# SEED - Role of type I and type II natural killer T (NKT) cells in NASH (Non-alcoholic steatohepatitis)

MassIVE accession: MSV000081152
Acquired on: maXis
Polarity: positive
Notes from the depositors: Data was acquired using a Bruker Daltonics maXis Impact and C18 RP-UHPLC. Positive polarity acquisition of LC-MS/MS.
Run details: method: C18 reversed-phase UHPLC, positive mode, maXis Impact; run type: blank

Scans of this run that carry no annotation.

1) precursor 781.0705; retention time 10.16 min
87.0457 100
203.1314 35
200.1239 16
117.0920 14
261.1757 13
145.0880 10
175.1361 8
233.1793 8
81.0329 6
417.2470 6
319.2154 6
157.1248 6
229.1436 5
591.3861 5
99.0832 5
779.5155 5
88.0480 5
359.2109 5
649.4176 5
341.2007 4

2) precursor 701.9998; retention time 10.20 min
698.9613 100
699.4628 78
698.4603 74
226.9554 57
157.1239 51
87.0450 19
99.0821 18
681.9726 17
362.9369 14
273.2132 13
429.2886 13
158.9689 12
313.2030 11

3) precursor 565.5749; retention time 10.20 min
282.2835 100
310.3172 88
226.9559 35
299.3114 28
327.3431 25
158.9680 24
311.3168 23
90.9786 20
309.3300 18
283.2854 15
563.3810 12
562.3320 12
281.2982 6
284.2911 5
328.3503 5
346.7967 5

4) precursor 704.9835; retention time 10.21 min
704.9821 100
157.1259 15
226.9550 8
371.2452 5
99.0822 5
681.4642 4
429.2911 4
681.9811 4
158.9642 4
362.9307 3
469.3301 3
487.3251 3
545.3769 3
682.4799 2

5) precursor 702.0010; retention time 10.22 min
157.1265 100
698.9628 95
698.4599 70
226.9560 57
699.4639 55
99.0824 39
215.1665 25
216.9279 25
158.9675 23
206.1431 22
87.0465 22
699.9760 19
81.0320 18
681.4721 16
681.9701 15
117.0938 14
233.1802 12
90.9750 11
177.1253 11
675.9506 11
115.0763 10
384.7808 10
175.1330 10
200.9597 10
371.2439 9
682.4674 9

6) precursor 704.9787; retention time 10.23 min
704.9805 100
157.1260 15
226.9546 12
99.0835 7
681.4791 4
158.9694 4
87.0460 3
681.9859 2
355.0717 2
701.4890 2
353.2385 2
469.3305 2
703.4775 2
362.9344 2

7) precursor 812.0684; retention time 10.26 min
87.0458 100
203.1331 38
200.1259 25
145.0904 23
233.1782 22
229.1473 17
117.0935 14
226.9538 12
261.1758 12
417.2512 11
115.0783 9
319.2168 9
216.9321 8
175.1309 8

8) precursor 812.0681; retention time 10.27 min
87.0458 100
203.1309 30
200.1258 18
261.1721 16
117.0941 11
145.0881 11
233.1806 10
812.0706 9
229.1445 6
81.0325 6
175.1336 6
157.1255 6
341.1985 5
417.2523 5
204.1347 5
319.2133 5
792.5530 5
765.5046 5
88.0495 4
216.9265 4
808.5571 4
99.0841 4
399.2427 4

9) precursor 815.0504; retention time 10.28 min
815.0485 100
87.0455 29
203.1316 9
200.1264 7
261.1746 5
117.0936 5
812.5687 5
145.0883 4
319.2154 3
341.2030 3
417.2484 3
765.5114 2
812.0679 2
475.2937 2
88.0506 2
99.0818 2
226.9554 2
216.9234 2
399.2389 2
649.4189 2
592.3793 2
791.5449 1
258.1728 1
786.0252 1

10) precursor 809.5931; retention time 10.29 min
87.0459 100
203.1310 36
261.1752 18
200.1238 18
117.0939 17
233.1787 10
145.0891 10
229.1461 9
417.2554 9
81.0332 8
175.1366 7
99.0816 6
88.0511 6
319.2173 6
226.9596 5
792.0463 5
791.5356 5
533.3348 5
115.0807 5
399.2441 5
158.9665 5
475.2920 4

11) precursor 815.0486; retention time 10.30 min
815.0485 100
87.0459 26
203.1317 10
261.1732 5
200.1254 3
417.2524 3
81.0320 3
145.0905 2
175.1360 2
812.0699 2
341.2011 2
591.3724 2
812.5674 2
258.1691 2
117.0925 2
791.5390 2
792.0519 2
359.2120 2
813.0771 2
533.3291 2
88.0497 1
233.1808 1
229.1450 1
457.2868 1
747.4910 1
115.0774 1
204.1350 1
255.1618 1

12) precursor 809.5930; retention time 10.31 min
87.0459 100
203.1313 28
200.1241 14
145.0892 14
261.1731 13
117.0930 12
417.2521 8
229.1470 8
99.0827 7
175.1368 6
157.1258 6
81.0329 6
341.2001 6
233.1779 6
765.5051 5
399.2400 5
475.2914 5
707.4614 5
359.2183 5
806.5434 5
258.1670 4
591.3791 4
88.0485 4
204.1349 4

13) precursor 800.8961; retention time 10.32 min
87.0463 100
635.4533 95
175.1363 53
203.1329 46
145.0891 41
261.1731 38
200.1259 36
117.0923 36
417.2519 35
258.1694 34
636.4655 26
226.9545 25
115.0754 24
797.5350 22
707.4669 22
591.3746 19
287.1890 19
99.0803 18
157.1268 18
765.4993 17
158.9664 17
216.9271 17
475.3103 17
101.0989 15
568.8857 13

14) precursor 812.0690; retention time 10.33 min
87.0461 100
203.1319 43
200.1267 14
261.1740 14
117.0938 13
145.0886 12
233.1800 11
812.0706 10
319.2182 9
341.1964 9
175.1378 8
792.0435 8
791.5458 8
229.1465 7
417.2482 7
99.0833 6
765.5041 5
204.1367 5
649.4153 5
707.4628 4
533.3365 4
115.0783 4

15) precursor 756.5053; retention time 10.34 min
756.5055 100
87.0450 18
216.9276 9
158.9660 8
284.8175 7
733.4949 6
226.9494 6

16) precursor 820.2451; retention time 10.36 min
87.0461 100
203.1310 47
817.0433 38
816.5515 37
229.1474 32
200.1274 26
319.2198 24
99.0826 24
816.0539 21
175.1353 20
475.3017 20
786.0151 20
117.0929 20
261.1733 18
417.2512 18
226.9568 18
81.0321 18
802.2111 18
423.2770 15
233.1802 14
316.2159 14
591.3750 14
533.3414 14
785.5189 13
802.5594 12
341.1964 12
708.4656 12
385.2423 11

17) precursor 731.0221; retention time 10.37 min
727.9813 100
727.4808 65
157.1253 57
728.4893 54
87.0473 25
729.5018 21
226.9545 20
729.1761 18
728.9866 14
215.1683 13
99.0829 12
728.8300 11
158.1277 9
117.0950 9
727.8019 8
698.4761 8
699.4647 8
233.1791 8
710.4843 8
727.4027 8

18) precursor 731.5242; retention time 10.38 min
727.9866 100
157.1260 96
728.4889 69
87.0465 49
226.9565 45
729.5033 42
728.9918 33
158.9664 30
710.5013 26
99.0815 25
215.1673 24
206.1458 22
117.0937 22
115.0767 19
710.9969 19
371.2427 17
729.1986 16
216.9263 14
90.9805 13
235.1662 13
728.8434 13

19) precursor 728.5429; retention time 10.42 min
157.1247 100
226.9549 40
725.1642 32
725.4923 31
99.0823 30
216.9258 25
177.1217 23
215.1680 21
87.0470 18
158.9668 18
206.1399 17
724.8154 17
81.0343 16
273.2097 16
233.1839 14
725.8232 14
117.0936 14
216.1712 13
133.0939 13
371.2484 12
203.1317 12

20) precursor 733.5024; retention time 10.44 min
733.5001 100
157.1262 14
226.9569 12
87.0460 5
158.9654 4
215.1661 4
429.2909 3
711.0078 3
99.0836 3
710.4990 2
730.5020 2
88.0494 2
158.1294 2
81.0316 2
216.1721 2

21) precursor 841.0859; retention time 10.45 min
87.0462 100
203.1307 48
841.0926 26
200.1259 23
261.1748 22
145.0905 21
226.9540 15
319.2183 14
229.1483 12
117.0930 12
233.1790 10
417.2513 9
157.1252 9
175.1349 9
821.9006 8
765.5035 7
821.5768 7
99.0810 7
88.0489 6
204.1353 6
359.2091 6
822.2304 6
287.1920 6
533.3337 6
822.5555 5
291.2231 5
158.9709 5
820.5673 5

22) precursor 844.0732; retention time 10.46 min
844.0699 100
87.0463 23
203.1328 7
841.5883 7
229.1455 4
145.0886 4
261.1731 3
200.1252 3
417.2510 3
822.2296 3
841.0888 2
88.0500 2
821.8949 2
341.1994 2
399.2397 2
841.2313 2
226.9580 2
814.5433 2
319.2169 2
842.0903 1
591.3809 1
765.5004 1
204.1367 1
258.1689 1
823.5448 1
475.2844 1
117.0927 1
371.2453 1

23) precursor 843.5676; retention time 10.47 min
843.5680 100
87.0457 24
203.1320 8
261.1744 5
841.5916 4
200.1244 4
841.0908 3
417.2548 3
145.0896 3
229.1427 2
319.2139 2
341.1976 2
258.1697 2
88.0514 1
81.0338 1
820.5588 1
591.3765 1
765.4949 1
233.1816 1
457.2784 1
475.2986 1
399.2369 1
821.0660 1
822.5783 1
255.1581 1
841.9171 1

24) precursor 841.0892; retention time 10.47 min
87.0463 100
203.1322 37
200.1258 20
261.1740 16
841.0934 15
117.0937 15
145.0881 10
226.9553 10
258.1656 9
175.1359 9
229.1445 9
417.2504 8
319.2169 8
99.0818 8
287.1885 7
649.4246 6
233.1796 6
820.5688 6
88.0510 6
262.1753 5
475.2869 5
204.1321 4
765.4958 4

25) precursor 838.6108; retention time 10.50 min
87.0461 100
203.1315 31
200.1255 26
117.0931 20
145.0884 16
261.1764 14
226.9535 11
229.1477 11
175.1380 9
99.0839 8
417.2530 7
81.0339 6
233.1816 6
341.1988 6
204.1365 5
533.3297 5
157.1281 5
707.4758 5
591.3746 5
88.0521 5
475.2975 5

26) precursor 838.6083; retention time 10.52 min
87.0457 100
203.1333 35
200.1273 31
117.0934 25
226.9555 21
261.1732 20
175.1387 14
229.1468 12
836.5752 11
319.2161 9
99.0822 9
417.2540 9
258.1672 9
399.2368 8
765.4958 8
233.1848 8
475.2907 8
81.0323 8
145.0880 8
341.1972 7
515.3281 6
823.5372 6
533.3337 5
591.3789 5
115.0772 5
435.3056 5
359.2099 5
291.2198 5

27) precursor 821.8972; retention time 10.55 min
821.8983 100
87.0463 33
261.1742 13
200.1249 9
802.5456 9
226.9550 8
203.1324 8
475.2966 8
117.0941 7
287.1876 7
115.0780 7
157.1243 6
539.3589 6
175.1347 6
533.3376 5
806.2327 5
216.9267 5
319.2189 5
481.3127 5
258.1611 5
417.2551 5
423.2742 4
158.9663 4
229.1515 4
145.0914 4
649.4388 4
802.8932 4
399.2345 3

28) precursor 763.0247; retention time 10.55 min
763.0239 100
226.9550 25
157.1262 14
216.9234 7
158.9687 7
371.2472 6
99.0824 5
90.9778 5
206.1423 4
739.5270 4
215.1655 4
744.5159 4

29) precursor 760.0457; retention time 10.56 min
757.0060 100
756.5005 75
157.1253 66
757.5122 43
226.9560 28
758.0024 22
115.0774 15
216.9270 15
218.9221 13
87.0476 11
215.1692 10
177.1224 9
158.9677 9
429.2875 8
756.9362 8
727.9762 8
294.9448 7
206.1442 7
740.0151 7

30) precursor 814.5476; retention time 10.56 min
814.5470 100
87.0455 31
203.1309 16
812.2338 11
226.9554 9
157.1285 7
475.2830 7
319.2192 7
591.3852 7
117.0956 5
131.0339 5

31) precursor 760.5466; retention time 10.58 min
157.1254 100
757.0059 80
757.5083 48
99.0827 45
226.9588 27
216.9261 20
758.0090 18
739.5219 17
175.1352 14
469.3200 14
218.9262 13
739.9962 13
115.0757 12
117.0949 12
177.1137 12
90.9776 12
371.2487 12
758.5133 11
87.0448 11
158.1293 11
215.1739 11
273.2054 11

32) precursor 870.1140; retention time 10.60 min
87.0460 100
203.1313 52
261.1719 32
145.0900 29
200.1249 26
226.9547 26
319.2174 13
204.1360 13
216.9257 13
158.9637 12
867.5737 10

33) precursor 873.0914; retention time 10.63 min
873.0902 100
87.0458 19
203.1310 7
870.6145 7
261.1733 4
226.9568 3
200.1238 3
870.1060 3
821.8940 2
145.0912 2
287.1884 2
229.1460 2
871.1181 2
341.1980 2
821.5594 2
822.2334 2
417.2548 2
649.4290 2
707.4633 1
175.1361 1
843.5655 1
115.0772 1
319.2139 1
117.0915 1
457.2917 1
88.0479 1
216.9232 1
359.2066 1

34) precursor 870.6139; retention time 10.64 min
87.0460 100
203.1313 46
261.1736 22
200.1243 15
226.9548 15
117.0918 15
870.6126 13
81.0327 13
229.1484 12
145.0892 11
99.0817 10
233.1808 8
417.2481 8
341.2001 8
88.0496 7
362.9312 7
175.1378 7
823.5546 6
258.1689 6
649.4227 6
821.8983 6
319.2148 6
785.5171 6
204.1380 5
533.3421 5
287.1855 5
868.6313 5
262.1738 5

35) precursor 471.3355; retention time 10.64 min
471.3357 100
216.9238 5
206.8955 4

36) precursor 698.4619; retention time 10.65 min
698.4585 100
226.9558 34
158.9664 27
309.2939 6
87.0455 6

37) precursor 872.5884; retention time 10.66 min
872.5891 100
87.0460 15
203.1316 7
200.1237 6
261.1743 4
870.1091 4
870.6129 4
145.0901 3
229.1472 3
226.9565 3
287.1877 3
258.1711 3
117.0942 2
399.2430 2
821.5535 2
359.2125 2
417.2519 2
319.2170 2
823.5452 1
850.0696 1
765.5024 1
99.0831 1
475.2966 1
204.1347 1
844.0718 1
233.1788 1
320.2218 1
821.8827 1

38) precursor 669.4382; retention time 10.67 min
669.4384 100
226.9548 30
158.9671 18
87.0445 12
666.7856 10
90.9798 9
352.8328 7
667.1083 6
216.9249 6
420.7925 5
646.9368 5

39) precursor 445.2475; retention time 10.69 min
445.2470 100
399.2373 33
443.3366 33
90.9795 16
400.2392 10
158.9664 5

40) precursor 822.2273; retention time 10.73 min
822.2325 100
87.0453 42
203.1317 29
216.9278 16
200.1263 12
229.1426 12
417.2498 9
117.0929 8
475.2881 8
175.1349 7
533.3403 7
261.1757 7
791.5475 7
218.9254 6
226.9544 6
258.1628 6
158.9673 6
233.1770 6
765.5150 6
145.0880 5
99.0836 5
157.1243 5
359.2113 5
287.1870 5
476.3050 4
255.1600 4
539.3509 4

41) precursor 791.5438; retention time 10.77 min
791.5440 100
157.1269 17
226.9560 13
216.9263 7
215.1672 5
115.0780 4
788.5397 4
99.0850 3
757.0157 3
87.0474 3
158.9662 3
353.2315 3
206.1421 3
769.0377 3
789.5787 3
81.0309 3
295.1895 2
789.0735 2

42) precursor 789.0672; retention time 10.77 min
786.0222 100
157.1250 82
785.5265 79
786.5268 52
99.0816 30
206.1454 26
789.0620 25
226.9543 21
216.9255 20
787.0305 18
158.9637 15
87.0478 14
429.2843 13
787.5237 12
158.1277 12
215.1694 12
273.2068 11
177.1240 10
175.1367 10
81.0338 9
371.2486 9
264.1857 9

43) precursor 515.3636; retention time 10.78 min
515.3620 100
90.9774 9
184.8911 6
226.9576 6
252.8814 5
208.8950 4

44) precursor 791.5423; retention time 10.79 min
791.5437 100
157.1269 14
226.9559 10
216.9256 7
215.1675 3
177.1212 3
789.5573 3
99.0805 3
158.1286 2
158.9690 2
789.0589 2
756.5287 2
81.0320 2
352.8035 2
769.0343 2
117.0958 2
429.2945 2
90.9777 2
295.1988 2
757.0138 2

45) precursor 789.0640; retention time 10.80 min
157.1252 100
786.0262 76
785.5210 58
786.5249 50
226.9546 20
216.9266 19
177.1214 18
215.1684 16
158.1287 15
787.0248 14
756.5031 13
99.0814 12
158.9670 11
235.1646 10
769.0441 10
261.1723 8
787.5339 8
117.0947 7
352.8043 7

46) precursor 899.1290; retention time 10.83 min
87.0454 100
203.1313 30
200.1237 29
899.1315 27
229.1484 22
145.0894 19
261.1744 18
226.9571 16
117.0915 15
175.1383 14
309.2783 11
417.2500 9
287.1898 8
319.2188 8
591.3895 8
233.1772 8
88.0474 8
258.1674 8
362.9334 8
216.9251 7
81.0324 7
457.2867 6
475.2878 6
897.6204 6
707.4688 6
533.3333 6
99.0834 5
879.6197 5

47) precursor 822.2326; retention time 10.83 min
822.2284 100
87.0457 25
203.1302 16
226.9543 12
200.1238 9
216.9269 8
533.3352 8
423.2720 6
261.1751 6
229.1453 5
145.0881 5
472.3068 5
394.2564 5
475.2974 5
791.5471 5
115.0780 5
684.4616 5
820.5600 4
792.0576 4
591.3765 4
806.8771 4
175.1347 4
649.4164 4
99.0816 4
359.2116 3
713.4886 3

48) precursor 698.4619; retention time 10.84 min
698.4601 100
226.9560 48
158.9669 19
90.9782 9
218.9269 6
87.0468 6
216.9206 5

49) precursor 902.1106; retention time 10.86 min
902.1108 100
87.0460 25
899.6366 8
203.1326 5
200.1256 5
899.1261 5
261.1739 4
229.1474 3
226.9541 3
117.0928 3
417.2516 2
145.0898 2
399.2385 2
899.9382 2
362.9344 2
900.1301 2
158.9665 2
899.2898 1
81.0331 1
319.2186 1
258.1663 1
824.5482 1
707.4731 1
878.6108 1
157.1219 1
99.0807 1
591.3760 1
475.2960 1

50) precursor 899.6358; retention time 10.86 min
87.0456 100
203.1306 43
899.6316 35
200.1254 26
226.9540 15
145.0887 15
261.1747 14
88.0502 12
319.2166 12
81.0326 11
475.2920 11
175.1362 11
229.1459 9
287.1923 9
233.1791 8
765.5015 7
417.2548 7
897.1445 7
158.9648 7
309.2856 7
341.1971 7
352.9008 6
362.9328 6
117.0913 5
707.4638 5
689.4556 5
533.3380 5
258.1669 5

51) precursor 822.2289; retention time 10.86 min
822.2282 100
87.0465 24
226.9551 18
203.1316 17
200.1245 12
258.1647 8
820.5583 7
216.9276 7
261.1742 6
791.5387 5
806.5536 5
417.2494 5
394.2442 4
145.0882 4
707.4677 4
229.1449 4
684.4708 4
533.3365 4
158.9665 4
475.2921 4
117.0902 4
452.2869 4
806.8922 4
99.0854 3
287.1917 3
175.1347 3
233.1738 3
423.2650 3
